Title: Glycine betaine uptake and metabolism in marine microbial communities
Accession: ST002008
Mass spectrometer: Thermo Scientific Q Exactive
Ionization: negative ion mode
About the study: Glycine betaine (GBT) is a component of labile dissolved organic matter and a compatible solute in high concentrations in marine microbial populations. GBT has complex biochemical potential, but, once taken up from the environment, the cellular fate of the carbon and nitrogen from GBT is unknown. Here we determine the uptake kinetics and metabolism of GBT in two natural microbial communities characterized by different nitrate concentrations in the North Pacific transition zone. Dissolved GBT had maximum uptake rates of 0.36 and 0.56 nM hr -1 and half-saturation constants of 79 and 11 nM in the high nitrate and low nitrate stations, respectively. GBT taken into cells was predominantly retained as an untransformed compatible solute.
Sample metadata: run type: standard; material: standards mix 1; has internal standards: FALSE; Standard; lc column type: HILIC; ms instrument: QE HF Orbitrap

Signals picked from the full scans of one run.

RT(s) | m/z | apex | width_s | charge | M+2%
274 | 61.987 | 2.3e6 | 7 | - | -
275 | 60.983 | 1.4e6 | 16 | - | -
280 | 106.040 | 4.6e6 | 8 | 1 | -
280 | 107.035 | 9.8e5 | 4 | - | -
281 | 60.996 | 6.6e6 | 93 | - | -
286 | 60.983 | 1.2e6 | 11 | - | -
287 | 61.987 | 2.3e6 | 37 | - | -
288 | 116.927 | 1.5e6 | 43 | - | -
288 | 61.001 | 1.1e6 | 4 | - | -
291 | 132.056 | 1.4e6 | 5 | - | -
291 | 60.983 | 1.3e6 | 12 | - | -
291 | 145.051 | 1.0e6 | 6 | - | -
300 | 61.000 | 1.3e6 | 80 | - | -
300 | 60.967 | 1.1e6 | 6 | - | -
301 | 106.040 | 1.3e7 | 5 | 1 | -
301 | 83.024 | 3.9e6 | 5 | - | -
301 | 107.035 | 2.7e6 | 4 | - | -
301 | 109.040 | 2.3e6 | 5 | - | -
301 | 82.040 | 1.8e6 | 5 | - | -
301 | 91.029 | 1.3e6 | 6 | - | -
301 | 132.056 | 1.3e6 | 4 | 1 | -
301 | 65.013 | 1.2e6 | 5 | - | -
301 | 145.051 | 1.2e6 | 5 | - | -
301 | 92.024 | 1.1e6 | 6 | - | -
302 | 61.002 | 1.3e6 | 5 | - | -
302 | 60.983 | 1.0e6 | 5 | - | -
308 | 106.040 | 1.3e7 | 5 | - | -
308 | 107.035 | 3.1e6 | 5 | - | -
308 | 145.051 | 1.3e6 | 7 | - | -
312 | 87.044 | 1.4e6 | 12 | - | -
314 | 61.001 | 1.0e6 | 9 | - | -
316 | 60.983 | 1.3e6 | 11 | - | -
318 | 60.967 | 1.4e6 | 5 | - | -
319 | 60.996 | 6.5e6 | 103 | - | -
320 | 60.008 | 1.7e6 | 39 | - | -
321 | 106.040 | 8.7e6 | 4 | 1 | -
321 | 107.035 | 2.1e6 | 4 | - | -
321 | 132.056 | 1.1e6 | 4 | - | -
321 | 120.056 | 9.5e5 | 4 | - | -
326 | 134.046 | 1.4e7 | 22 | 1 | -
326 | 60.983 | 1.2e6 | 15 | - | -
334 | 106.040 | 4.3e6 | 5 | - | -
334 | 107.035 | 1.0e6 | 5 | - | -
335 | 61.017 | 9.9e5 | 8 | - | -
336 | 87.044 | 2.9e6 | 39 | - | -
337 | 60.983 | 1.2e6 | 4 | - | -
339 | 155.009 | 5.1e6 | 5 | - | -
343 | 164.071 | 3.3e6 | 29 | 1 | -
348 | 106.040 | 1.1e7 | 4 | 1 | -
348 | 107.035 | 2.3e6 | 4 | - | -
348 | 109.040 | 1.7e6 | 4 | - | -
348 | 82.040 | 1.5e6 | 4 | - | -
348 | 91.029 | 1.3e6 | 4 | - | -
348 | 132.056 | 1.2e6 | 5 | - | -
348 | 65.013 | 1.0e6 | 6 | - | -
349 | 83.024 | 3.0e6 | 4 | - | -
350 | 61.016 | 1.4e6 | 6 | - | -
351 | 60.967 | 1.7e6 | 9 | - | -
352 | 61.017 | 9.9e5 | 10 | - | -
356 | 87.044 | 1.6e6 | 6 | - | -
357 | 155.009 | 1.4e7 | 29 | - | -
357 | 111.019 | 9.5e6 | 30 | - | -
357 | 61.000 | 1.3e6 | 23 | - | -
360 | 60.983 | 1.3e6 | 27 | - | -
362 | 60.967 | 1.5e6 | 7 | - | -
363 | 61.017 | 1.1e6 | 7 | - | -
364 | 60.983 | 1.2e6 | 16 | - | -
365 | 116.034 | 2.6e6 | 31 | - | -
369 | 106.040 | 7.0e6 | 4 | - | -
370 | 61.000 | 1.3e6 | 16 | - | -
376 | 106.040 | 8.9e6 | 5 | 1 | -
376 | 107.035 | 1.6e6 | 5 | - | -
376 | 132.056 | 1.2e6 | 7 | - | -
378 | 60.988 | 6.2e6 | 155 | - | -
378 | 61.987 | 2.2e6 | 62 | - | -
380 | 61.000 | 1.4e6 | 15 | - | -
386 | 60.983 | 1.2e6 | 8 | - | -
390 | 60.983 | 1.4e6 | 23 | - | -
390 | 91.029 | 1.1e6 | 6 | - | -
393 | 61.000 | 1.4e6 | 24 | - | -
393 | 75.008 | 1.3e6 | 241 | - | -
393 | 132.056 | 1.2e6 | 6 | - | -
394 | 106.040 | 1.2e7 | 4 | - | -
394 | 83.024 | 3.2e6 | 5 | - | -
394 | 107.035 | 2.2e6 | 4 | - | -
394 | 109.040 | 2.1e6 | 7 | - | -
395 | 61.017 | 1.3e6 | 5 | - | -
398 | 61.987 | 2.2e6 | 19 | - | -
400 | 128.034 | 1.1e7 | 30 | - | -
401 | 60.983 | 1.2e6 | 6 | - | -
404 | 60.983 | 1.3e6 | 20 | - | -
404 | 107.035 | 1.1e6 | 4 | - | -
409 | 106.040 | 5.3e6 | 4 | - | -
409 | 109.040 | 9.4e5 | 4 | - | -
412 | 60.967 | 1.7e6 | 10 | - | -
412 | 61.017 | 1.2e6 | 8 | - | -
413 | 61.017 | 9.4e5 | 21 | - | -
423 | 60.983 | 1.3e6 | 10 | - | -
425 | 146.045 | 5.5e6 | 45 | - | -
431 | 60.983 | 1.1e6 | 15 | - | -
431 | 106.040 | 1.3e7 | 4 | - | -
431 | 83.024 | 2.7e6 | 4 | - | -
431 | 107.035 | 2.6e6 | 4 | - | -
431 | 109.040 | 2.1e6 | 4 | - | -
431 | 132.056 | 1.5e6 | 4 | - | -
431 | 91.029 | 1.5e6 | 4 | - | -
431 | 82.040 | 1.5e6 | 4 | - | -
431 | 130.086 | 1.4e6 | 5 | - | -
431 | 145.051 | 1.2e6 | 4 | - | -
431 | 92.024 | 1.1e6 | 5 | - | -
438 | 61.001 | 1.3e6 | 5 | - | -
441 | 130.086 | 3.3e6 | 13 | 1 | -
442 | 60.967 | 1.6e6 | 5 | - | -
443 | 61.000 | 1.4e6 | 66 | - | -
443 | 61.017 | 1.1e6 | 14 | - | -
445 | 106.040 | 2.5e6 | 8 | - | -
445 | 61.987 | 2.5e6 | 29 | - | -
450 | 106.040 | 5.6e6 | 3 | 1 | -
450 | 107.035 | 1.1e6 | 4 | - | -
450 | 109.040 | 9.8e5 | 4 | - | -
452 | 148.043 | 1.8e6 | 14 | 1 | 7
453 | 61.017 | 1.4e6 | 10 | - | -
455 | 60.967 | 2.0e6 | 13 | - | -
455 | 60.983 | 1.4e6 | 8 | - | -
456 | 61.017 | 1.1e6 | 6 | - | -
457 | 60.996 | 5.8e6 | 26 | - | -
463 | 60.983 | 1.3e6 | 15 | - | -
466 | 130.086 | 2.8e6 | 26 | - | -
466 | 134.894 | 1.9e6 | 13 | - | -
468 | 106.040 | 4.9e6 | 4 | - | -
468 | 132.056 | 1.2e6 | 4 | - | -
469 | 60.988 | 6.3e6 | 12 | - | -
471 | 61.000 | 1.3e6 | 35 | - | -
471 | 61.017 | 1.1e6 | 5 | - | -
472 | 60.008 | 2.8e6 | 257 | - | -
473 | 60.983 | 1.1e6 | 16 | - | -
474 | 106.040 | 6.9e6 | 4 | 1 | -
474 | 107.035 | 1.7e6 | 4 | - | -
474 | 83.024 | 1.5e6 | 4 | - | -
474 | 109.040 | 1.3e6 | 4 | - | -
474 | 80.964 | 1.0e6 | 126 | - | -
474 | 132.056 | 9.5e5 | 4 | - | -
481 | 80.964 | 1.2e6 | 241 | - | -
482 | 107.035 | 1.0e6 | 5 | - | -
483 | 106.040 | 4.4e6 | 4 | 1 | -
483 | 61.987 | 2.1e6 | 39 | - | -
486 | 60.983 | 1.2e6 | 12 | - | -
493 | 60.967 | 1.8e6 | 8 | - | -
494 | 61.017 | 1.0e6 | 7 | - | -
496 | 60.983 | 1.4e6 | 11 | - | -
497 | 94.979 | 4.4e6 | 532 | - | -
497 | 337.906 | 1.1e6 | 150 | - | -
498 | 61.016 | 1.3e6 | 15 | - | -
505 | 61.001 | 1.2e6 | 11 | - | -
508 | 61.004 | 1.0e6 | 5 | - | -
509 | 61.017 | 1.1e6 | 6 | - | -
511 | 60.983 | 1.4e6 | 12 | - | -
520 | 60.996 | 6.8e6 | 42 | - | -
522 | 60.983 | 1.4e6 | 16 | - | -
523 | 116.071 | 1.5e6 | 14 | - | -
524 | 61.987 | 2.0e6 | 25 | - | -
527 | 293.115 | 7.1e6 | 16 | 1 | -
530 | 61.000 | 1.4e6 | 12 | - | -
532 | 307.043 | 1.5e6 | 15 | 1 | -
535 | 106.040 | 4.2e6 | 9 | - | -
535 | 83.024 | 1.2e6 | 6 | - | -
543 | 61.000 | 1.3e6 | 17 | - | -
545 | 60.983 | 1.3e6 | 15 | - | -
545 | 180.066 | 3.0e6 | 12 | 1 | -
547 | 107.035 | 9.6e5 | 9 | - | -
550 | 135.029 | 1.3e7 | 17 | 1 | 1
551 | 61.017 | 9.7e5 | 5 | - | -
552 | 60.983 | 1.2e6 | 16 | - | -
561 | 60.996 | 6.2e6 | 30 | - | -
565 | 60.988 | 6.2e6 | 11 | - | -
566 | 60.983 | 1.3e6 | 17 | - | -
567 | 164.038 | 2.4e6 | 13 | 1 | -
568 | 114.055 | 9.5e5 | 12 | - | -
568 | 60.983 | 9.3e5 | 6 | - | -
569 | 61.000 | 1.4e6 | 26 | - | -
571 | 416.564 | 1.3e6 | 19 | 2 | -
576 | 60.983 | 1.1e6 | 6 | - | -
577 | 60.967 | 1.3e6 | 12 | - | -
579 | 106.040 | 3.1e6 | 9 | 1 | -
579 | 61.000 | 1.4e6 | 17 | - | -
584 | 187.108 | 8.5e6 | 13 | - | -
584 | 60.983 | 1.4e6 | 12 | - | -
585 | 410.564 | 1.2e6 | 20 | 2 | -
589 | 61.987 | 5.9e6 | 4 | - | -
589 | 107.035 | 3.4e6 | 4 | - | -
589 | 121.051 | 1.5e6 | 6 | - | -
589 | 254.698 | 1.1e6 | 26 | - | -
595 | 60.982 | 9.2e5 | 7 | - | -
596 | 61.000 | 1.3e6 | 22 | - | -
598 | 106.040 | 4.6e6 | 4 | - | -
598 | 60.967 | 1.8e6 | 6 | - | -
598 | 61.001 | 1.2e6 | 5 | - | -
598 | 61.017 | 1.1e6 | 7 | - | -
598 | 132.056 | 9.7e5 | 7 | - | -
605 | 60.983 | 1.3e6 | 20 | - | -
609 | 60.996 | 6.4e6 | 29 | - | -
610 | 118.050 | 9.8e5 | 19 | - | -
612 | 106.040 | 6.2e6 | 4 | - | -
612 | 60.988 | 6.1e6 | 14 | - | -
612 | 107.035 | 2.1e6 | 4 | - | -
612 | 109.040 | 1.6e6 | 4 | - | -
612 | 83.024 | 1.5e6 | 4 | - | -
612 | 132.056 | 1.0e6 | 4 | - | -
619 | 60.983 | 1.3e6 | 11 | - | -
620 | 109.040 | 9.5e5 | 5 | - | -
621 | 165.019 | 1.3e6 | 23 | 1 | -
622 | 61.001 | 1.2e6 | 10 | - | -
623 | 383.115 | 2.9e6 | 26 | 1 | 6
623 | 403.556 | 2.9e6 | 20 | - | -
623 | 254.698 | 2.7e6 | 36 | 3 | -
623 | 808.119 | 1.9e6 | 21 | 1 | 12
625 | 107.035 | 1.5e6 | 4 | - | -
630 | 106.040 | 6.2e6 | 4 | 1 | -
630 | 107.035 | 1.8e6 | 4 | - | -
630 | 132.056 | 1.2e6 | 5 | - | -
630 | 109.040 | 9.7e5 | 12 | - | -
633 | 173.045 | 4.0e6 | 16 | 1 | -
633 | 60.983 | 1.3e6 | 10 | - | -
639 | 60.988 | 6.0e6 | 16 | - | -
640 | 288.120 | 4.1e6 | 20 | 1 | -
644 | 60.983 | 1.4e6 | 16 | - | -
646 | 61.000 | 1.4e6 | 48 | - | -
646 | 107.035 | 1.2e6 | 4 | - | -
647 | 60.008 | 2.1e6 | 103 | - | -
649 | 60.983 | 1.2e6 | 9 | - | -
651 | 106.040 | 4.9e6 | 7 | - | -
651 | 83.024 | 1.3e6 | 4 | - | -
651 | 109.040 | 1.1e6 | 7 | - | -
652 | 107.035 | 1.4e6 | 7 | - | -
652 | 132.056 | 1.0e6 | 7 | - | -
653 | 61.000 | 1.2e6 | 12 | - | -
656 | 60.983 | 1.4e6 | 7 | - | -
657 | 60.967 | 1.2e6 | 13 | - | -
657 | 130.050 | 1.3e6 | 6 | - | -
660 | 154.061 | 2.1e6 | 25 | - | -
662 | 130.050 | 1.5e6 | 10 | 1 | -
667 | 61.000 | 1.4e6 | 32 | - | -
668 | 128.034 | 9.9e5 | 17 | - | -
669 | 188.056 | 1.8e7 | 17 | 1 | -
670 | 60.983 | 1.4e6 | 16 | - | -
672 | 61.996 | 9.9e5 | 1282 | - | -
673 | 60.996 | 6.2e6 | 16 | - | -
673 | 145.061 | 1.8e6 | 22 | - | -
678 | 125.017 | 1.3e6 | 12 | - | -
680 | 60.967 | 1.2e6 | 5 | - | -
681 | 248.973 | 9.5e7 | 4 | 1 | -
681 | 107.035 | 2.4e6 | 4 | - | -
681 | 121.051 | 1.3e6 | 4 | - | -
681 | 61.017 | 9.5e5 | 6 | - | -
682 | 353.060 | 2.1e6 | 24 | 1 | -
683 | 60.983 | 1.4e6 | 10 | - | -
683 | 88.039 | 1.2e6 | 10 | - | -
685 | 106.040 | 3.8e6 | 6 | - | -
685 | 109.040 | 9.2e5 | 5 | - | -
689 | 60.983 | 1.1e6 | 6 | - | -
692 | 60.996 | 5.9e6 | 20 | - | -
692 | 60.983 | 1.1e6 | 9 | - | -
692 | 61.001 | 1.0e6 | 11 | - | -
693 | 306.077 | 2.0e6 | 19 | 1 | -
694 | 61.000 | 1.4e6 | 32 | - | -
695 | 171.006 | 1.2e6 | 10 | - | -
696 | 318.096 | 1.4e6 | 11 | 1 | -
698 | 60.967 | 1.7e6 | 7 | - | -
699 | 146.045 | 2.3e6 | 17 | - | -
701 | 60.983 | 1.2e6 | 17 | - | -
702 | 156.029 | 3.5e6 | 14 | 1 | -
702 | 83.024 | 1.1e6 | 5 | - | -
703 | 174.040 | 1.9e6 | 13 | 1 | -
707 | 61.017 | 1.1e6 | 8 | - | -
711 | 341.109 | 5.7e6 | 11 | 1 | 4
712 | 145.013 | 4.8e6 | 17 | 1 | -
713 | 60.983 | 1.3e6 | 6 | - | -
714 | 101.023 | 1.5e6 | 17 | - | -
715 | 117.018 | 3.2e6 | 16 | - | -
716 | 132.029 | 1.1e6 | 24 | - | -
717 | 106.040 | 4.0e6 | 5 | 1 | -
718 | 60.996 | 6.1e6 | 10 | - | -
721 | 61.000 | 1.4e6 | 17 | - | -
722 | 107.035 | 1.7e6 | 9 | - | -
727 | 61.017 | 1.2e6 | 10 | - | -
728 | 60.967 | 1.7e6 | 6 | - | -
729 | 60.996 | 6.3e6 | 41 | - | -
731 | 60.983 | 1.2e6 | 16 | - | -
732 | 131.082 | 1.6e6 | 8 | 1 | -
733 | 174.088 | 1.4e6 | 14 | - | -
737 | 60.988 | 6.3e6 | 33 | - | -
737 | 60.967 | 9.3e5 | 14 | - | -
739 | 115.003 | 1.2e6 | 22 | - | -
740 | 61.001 | 1.1e6 | 10 | - | -
742 | 61.001 | 1.4e6 | 52 | - | -
744 | 103.003 | 1.4e6 | 15 | - | -
745 | 107.035 | 1.1e6 | 4 | - | -
747 | 60.983 | 1.4e6 | 14 | - | -
752 | 133.013 | 8.8e6 | 18 | 1 | -
755 | 60.983 | 1.2e6 | 17 | - | -
758 | 60.983 | 1.4e6 | 22 | - | -
759 | 60.967 | 1.3e6 | 8 | - | -
760 | 109.040 | 1.2e6 | 5 | - | -
761 | 106.040 | 4.0e6 | 7 | 1 | -
761 | 107.035 | 1.6e6 | 4 | - | -
761 | 132.056 | 1.0e6 | 7 | - | -
765 | 61.987 | 2.0e6 | 92 | - | -
766 | 254.698 | 9.5e5 | 16 | - | -
766 | 410.564 | 9.5e5 | 13 | - | -
772 | 60.967 | 1.3e6 | 8 | - | -
772 | 60.983 | 1.3e6 | 14 | - | -
774 | 134.046 | 1.3e6 | 23 | - | -
776 | 61.000 | 1.3e6 | 13 | - | -
779 | 60.996 | 6.7e6 | 39 | - | -
779 | 107.035 | 1.5e6 | 4 | - | -
780 | 60.988 | 6.0e6 | 26 | - | -
784 | 94.979 | 2.0e6 | 7 | - | -
786 | 60.967 | 9.8e5 | 11 | - | -
787 | 90.970 | 1.0e6 | 127 | - | -
788 | 106.040 | 3.1e6 | 9 | - | -
791 | 94.979 | 2.0e6 | 53 | - | -
799 | 74.993 | 1.2e6 | 220 | - | -
800 | 60.983 | 1.3e6 | 27 | - | -
806 | 60.983 | 1.3e6 | 5 | - | -
808 | 106.040 | 4.7e6 | 10 | 1 | -
808 | 107.035 | 1.6e6 | 8 | - | -
808 | 109.040 | 1.1e6 | 9 | - | -
808 | 132.056 | 1.0e6 | 8 | - | -
809 | 61.001 | 1.3e6 | 26 | - | -
812 | 60.983 | 1.4e6 | 15 | - | -
812 | 259.023 | 9.6e5 | 15 | - | -
815 | 61.987 | 1.8e6 | 141 | - | -
817 | 60.988 | 6.9e6 | 16 | - | -
819 | 96.959 | 1.2e7 | 24 | - | -
822 | 106.040 | 7.9e6 | 4 | - | -
822 | 83.024 | 2.9e6 | 4 | - | -
822 | 107.035 | 2.7e6 | 4 | - | -
822 | 109.040 | 2.4e6 | 4 | - | -
822 | 132.056 | 1.4e6 | 4 | - | -
822 | 145.051 | 1.3e6 | 6 | - | -
822 | 68.013 | 1.1e6 | 5 | - | -
822 | 91.029 | 1.0e6 | 4 | - | -
823 | 60.967 | 1.6e6 | 9 | - | -
827 | 60.983 | 1.4e6 | 18 | - | -
828 | 107.035 | 1.0e6 | 8 | - | -
830 | 61.000 | 1.6e6 | 12 | - | -
835 | 62.996 | 7.7e6 | 906 | - | -
836 | 60.988 | 7.4e6 | 10 | - | -
836 | 60.967 | 2.1e6 | 4 | - | -
836 | 61.016 | 1.4e6 | 9 | - | -
836 | 60.983 | 1.4e6 | 12 | - | -
837 | 61.017 | 1.4e6 | 6 | - | -
840 | 94.979 | 1.6e6 | 23 | - | -
843 | 60.988 | 6.7e6 | 6 | - | -
845 | 129.018 | 3.9e6 | 15 | 1 | -
846 | 173.008 | 1.2e7 | 16 | 1 | 2
846 | 85.028 | 1.6e6 | 15 | - | -
848 | 111.008 | 1.1e6 | 14 | - | -
849 | 61.995 | 1.0e7 | 1282 | - | -
849 | 60.996 | 6.3e6 | 21 | - | -
851 | 61.000 | 1.4e6 | 41 | - | -
852 | 61.017 | 1.7e6 | 7 | - | -
855 | 60.983 | 1.4e6 | 12 | - | -
857 | 60.967 | 1.5e6 | 12 | - | -
859 | 106.040 | 3.3e6 | 16 | - | -
859 | 132.056 | 9.6e5 | 18 | - | -
861 | 60.983 | 1.3e6 | 20 | - | -
871 | 61.017 | 9.7e5 | 5 | - | -
872 | 191.019 | 1.6e6 | 15 | - | -
875 | 60.988 | 6.8e6 | 36 | - | -
878 | 61.000 | 1.4e6 | 21 | - | -
879 | 106.040 | 1.1e7 | 4 | - | -
879 | 83.024 | 3.7e6 | 4 | - | -
879 | 107.035 | 3.6e6 | 4 | - | -
879 | 109.040 | 3.1e6 | 4 | - | -
879 | 145.051 | 1.9e6 | 4 | - | -
879 | 132.056 | 1.6e6 | 5 | - | -
879 | 68.013 | 1.5e6 | 5 | - | -
879 | 65.013 | 1.5e6 | 6 | - | -
879 | 136.051 | 1.2e6 | 4 | - | -
879 | 92.024 | 1.2e6 | 4 | - | -
879 | 148.051 | 1.1e6 | 4 | - | -
879 | 163.062 | 1.1e6 | 4 | - | -
879 | 122.035 | 9.6e5 | 5 | - | -
882 | 60.992 | 6.8e8 | 906 | - | -
882 | 94.979 | 1.4e6 | 59 | - | -
882 | 90.970 | 1.0e6 | 95 | - | -
885 | 106.040 | 6.9e6 | 4 | - | -
885 | 107.035 | 2.5e6 | 4 | - | -
885 | 109.040 | 2.0e6 | 4 | - | -
885 | 132.056 | 1.4e6 | 4 | - | -
885 | 145.051 | 1.2e6 | 4 | - | -
896 | 60.008 | 2.1e6 | 49 | - | -
899 | 60.983 | 1.3e6 | 10 | - | -
900 | 106.040 | 9.0e6 | 11 | 1 | -
900 | 107.035 | 3.7e6 | 4 | - | -
900 | 109.040 | 2.3e6 | 8 | - | -
900 | 83.024 | 2.0e6 | 8 | - | -
900 | 163.062 | 9.4e5 | 4 | - | -
904 | 132.056 | 2.0e6 | 11 | - | -
